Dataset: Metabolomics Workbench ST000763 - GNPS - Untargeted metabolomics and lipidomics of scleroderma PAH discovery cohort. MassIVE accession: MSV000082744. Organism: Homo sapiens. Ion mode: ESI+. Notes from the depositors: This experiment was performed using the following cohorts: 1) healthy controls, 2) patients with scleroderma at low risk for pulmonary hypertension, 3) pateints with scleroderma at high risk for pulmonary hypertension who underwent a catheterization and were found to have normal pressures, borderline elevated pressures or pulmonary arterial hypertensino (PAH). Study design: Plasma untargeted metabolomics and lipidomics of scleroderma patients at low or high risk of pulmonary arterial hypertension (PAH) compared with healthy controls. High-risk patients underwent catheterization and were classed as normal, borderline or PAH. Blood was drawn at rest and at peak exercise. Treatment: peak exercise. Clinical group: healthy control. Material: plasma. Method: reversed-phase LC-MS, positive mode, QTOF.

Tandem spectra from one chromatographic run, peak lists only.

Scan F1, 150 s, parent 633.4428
```text
59.0625 = 1
100.1129 = 3
101.1167 = 2
102.1297 = 2
119.0878 = 4
120.0881 = 2
263.1261 = 1
264.1307 = 1
265.1406 = 1
308.1325 = 1
335.1917 = 1
353.2021 = 5
355.2149 = 4
398.1907 = 1
399.2077 = 1
399.3395 = 1
414.1922 = 1
523.2344 = 1
531.2766 = 1
532.2765 = 3
533.2820 = 11
534.2823 = 15
546.3022 = 1
573.3312 = 2
598.4002 = 1
615.4191 = 1
616.1942 = 1
633.4418 = 100
```

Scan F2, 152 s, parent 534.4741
```text
55.0574 = 1
83.0837 = 1
83.0912 = 2
100.1137 = 15
119.0854 = 6
120.0878 = 4
121.0892 = 1
133.0710 = 1
134.0655 = 1
135.0651 = 1
239.1466 = 2
245.1084 = 1
264.1234 = 2
265.1301 = 2
397.0382 = 2
398.2076 = 1
417.3385 = 3
431.2543 = 1
435.3678 = 3
439.1218 = 2
474.2770 = 1
517.3777 = 2
517.3994 = 1
534.4670 = 100
```

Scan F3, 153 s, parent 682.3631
```text
337.0225 = 1
393.0876 = 1
525.1804 = 3
581.2404 = 14
637.3047 = 24
682.3626 = 100
```

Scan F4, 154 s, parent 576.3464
```text
119.0853 = 33
133.0643 = 7
263.1271 = 11
307.1198 = 4
397.2013 = 11
411.1829 = 7
531.2740 = 100
```

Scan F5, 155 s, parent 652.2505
```text
184.0713 = 13
635.2922 = 100
```

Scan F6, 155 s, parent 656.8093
```text
337.0239 = 2
393.0829 = 3
525.1825 = 6
526.1764 = 2
527.1843 = 7
581.2438 = 20
582.2448 = 7
583.2512 = 35
584.2532 = 2
637.3065 = 55
638.2952 = 3
639.3121 = 100
640.3133 = 7
654.3342 = 9
656.8082 = 14
```

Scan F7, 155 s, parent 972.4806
```text
525.1787 = 2
581.2425 = 16
637.3056 = 100
638.3094 = 3
654.3328 = 28
972.4805 = 20
```

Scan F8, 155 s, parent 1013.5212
```text
100.1133 = 3
581.2435 = 13
637.3059 = 100
654.3292 = 22
736.4098 = 88
737.4117 = 3
974.9233 = 10
1013.5202 = 32
```

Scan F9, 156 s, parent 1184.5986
```text
119.0862 = 3
397.2023 = 6
411.1809 = 3
531.2749 = 100
548.2990 = 10
637.3058 = 8
654.3320 = 3
1184.6005 = 41
```

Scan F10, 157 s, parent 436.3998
```text
84.0826 = 4
100.1126 = 1
107.0870 = 7
121.1002 = 1
149.0201 = 10
195.1293 = 25
335.1796 = 5
376.2377 = 8
391.3018 = 5
391.3325 = 13
391.3484 = 3
400.3161 = 4
400.3449 = 8
418.3181 = 3
418.3408 = 65
436.4048 = 100
```

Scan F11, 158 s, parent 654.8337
```text
337.0231 = 5
393.0861 = 4
469.1170 = 3
525.1787 = 16
526.1819 = 2
581.2420 = 53
582.2455 = 11
637.3038 = 100
638.3096 = 33
```

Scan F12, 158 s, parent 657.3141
```text
525.1812 = 2
526.1780 = 2
527.1833 = 4
528.1865 = 5
581.2409 = 8
582.2479 = 6
583.2469 = 10
584.2508 = 33
637.3033 = 20
638.3087 = 16
639.3093 = 7
640.3139 = 100
654.3300 = 2
```
